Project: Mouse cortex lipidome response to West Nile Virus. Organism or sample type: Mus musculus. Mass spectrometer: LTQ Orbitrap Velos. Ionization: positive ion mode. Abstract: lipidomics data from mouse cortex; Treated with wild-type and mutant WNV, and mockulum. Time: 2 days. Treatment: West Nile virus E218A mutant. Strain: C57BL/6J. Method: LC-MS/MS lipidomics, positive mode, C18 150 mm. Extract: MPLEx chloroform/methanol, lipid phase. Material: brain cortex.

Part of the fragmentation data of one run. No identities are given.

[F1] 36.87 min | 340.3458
241.2616  37
242.2289  22
256.2555  37
284.2839  30
303.3777  35
304.3324  24
305.3008  428
322.3409  58
323.3125  1000
323.9382  42

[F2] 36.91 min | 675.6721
484.5523  579
491.2482  571
556.6256  425
577.6507  536
588.3339  346
590.0035  1000
619.4055  329
632.6114  523
657.4136  906
658.5458  777

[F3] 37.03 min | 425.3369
340.2068  142
353.3781  117
365.1598  206
367.3503  110
368.4420  162
369.1680  378
380.4311  121
389.4395  152
407.2742  1000
408.3735  235

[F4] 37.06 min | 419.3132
85.0875  107
113.0257  59
127.0225  579
141.0890  71
148.9801  35
261.1496  118
275.0505  1000
279.1766  31
289.1321  156
293.1176  175

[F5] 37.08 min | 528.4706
185.1144  115
318.3223  88
367.3534  106
423.4074  182
443.2151  125
465.3957  275
470.4480  364
483.4882  217
510.3447  978
511.4147  1000

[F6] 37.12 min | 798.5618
183.9628  116
542.4569  91
615.5879  63
657.5017  158
671.0387  48
739.4991  1000
740.5310  56
754.5519  52
755.4609  48
780.6200  124

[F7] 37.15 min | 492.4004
270.2229  1000
292.2781  55
406.7150  25
429.3185  26
432.3830  23
446.5398  29
447.4019  669
474.4045  120
475.5359  38

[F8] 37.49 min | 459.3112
403.2729  64
441.3395  1000
442.3480  464

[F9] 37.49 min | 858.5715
110.0211  50
120.9658  190
184.0729  207
207.9973  1000
509.2021  166
531.1862  44
651.5312  130
673.5133  352
760.4229  70
771.4868  58

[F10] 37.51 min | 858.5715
208.0070  216
509.2329  204
549.4230  41
651.5719  218
673.6207  1000
760.5319  196
771.5067  766
799.5361  191
800.6582  80
840.5527  79

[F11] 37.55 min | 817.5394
457.3346  326
465.1241  205
475.1915  169
481.2149  1000
676.5654  479
677.5106  328
719.5303  297
731.8582  299
799.6250  797
800.6604  226

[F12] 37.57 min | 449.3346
305.6725  178
361.4416  247
386.3746  150
387.3619  141
403.3571  294
404.2424  265
421.1292  141
431.4245  1000
432.3054  665
433.7135  311

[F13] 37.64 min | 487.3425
206.0156  45
208.0450  70
292.2669  23
348.3180  352
349.3315  21
386.2541  91
404.2719  263
469.3641  708
470.3366  1000
471.2937  76

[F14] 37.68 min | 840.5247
341.2881  182
588.3617  142
606.3979  399
655.6302  169
681.6027  169
699.6072  210
755.4962  80
779.4668  149
804.5586  124
822.5564  1000

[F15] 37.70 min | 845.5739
163.1109  446
184.0728  151
219.1734  1000
290.1960  27
346.1743  97
364.1852  215
470.2275  126
526.2855  33
662.4785  172
833.2177  27

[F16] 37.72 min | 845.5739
219.1129  70
470.2404  110
526.3112  91
576.4161  31
632.3949  197
660.6564  24
688.3978  1000
744.5935  65
786.4132  99
827.6168  63

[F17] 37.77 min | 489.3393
208.0695  71
235.0802  80
348.3252  171
349.3286  84
405.2738  144
406.2677  270
470.3372  113
471.3267  317
472.3152  234
489.3414  1000

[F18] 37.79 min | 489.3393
348.3895  264
349.3690  155
388.2329  97
405.3394  77
406.2852  215
470.3798  303
471.3393  983
472.3155  1000
473.4102  223
489.3345  414

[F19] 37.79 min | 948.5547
509.2012  181
510.2061  345
511.2066  264
531.1802  67
532.1871  114
533.1917  72
839.4498  67
860.4265  111
861.4294  1000
862.4377  140

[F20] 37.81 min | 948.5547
618.4579  125
619.2637  84
620.3212  76
860.4525  588
861.5514  1000
862.5063  261
863.5649  207
888.4620  72
890.5170  87
930.6407  74

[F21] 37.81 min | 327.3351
98.9839  1000
152.0614  144
153.0693  538
171.0800  115
215.0245  142
228.0923  137
229.1003  219
233.0352  844
234.0391  101
251.0456  473

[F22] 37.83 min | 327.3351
175.0389  115
250.9573  1000
253.1739  39
255.2727  90
266.9205  71
281.2392  240
282.2297  52
291.0468  33
299.2107  34
309.1326  232

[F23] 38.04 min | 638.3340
283.2923  60
298.9695  58
337.0202  100
393.0818  121
394.0886  119
470.1142  75
525.1718  117
526.1820  373
581.2350  136
582.2441  1000

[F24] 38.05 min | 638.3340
311.2122  26
526.4314  50
540.1792  31
548.5450  46
551.2216  40
553.0139  25
581.3835  94
582.2773  1000
620.4922  44
633.0710  42

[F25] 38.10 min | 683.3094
311.2133  474
563.5345  485
585.5532  339
598.0754  999
621.0811  328
624.4888  605
638.3363  383
664.8283  417
665.5599  1000
674.8177  404

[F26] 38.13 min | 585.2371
211.1130  212
339.9465  155
568.1250  1000

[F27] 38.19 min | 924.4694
124.9369  163
142.9473  103
509.2020  1000
735.4924  42
837.4406  342

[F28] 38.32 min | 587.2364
211.2066  160
212.2184  46
213.1909  41
340.0301  46
340.9782  45
342.0153  96
569.2527  343
570.2110  1000

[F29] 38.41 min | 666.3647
215.1421  27
223.0512  38
271.2043  63
279.1135  96
335.1751  99
433.1517  55
453.1205  83
509.1833  388
565.2457  134
621.3080  1000

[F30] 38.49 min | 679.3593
266.9850  121
341.2258  285
373.2740  138
504.4213  134
559.2812  138
567.4173  125
620.9341  117
633.6995  139
661.5217  1000
662.5532  426
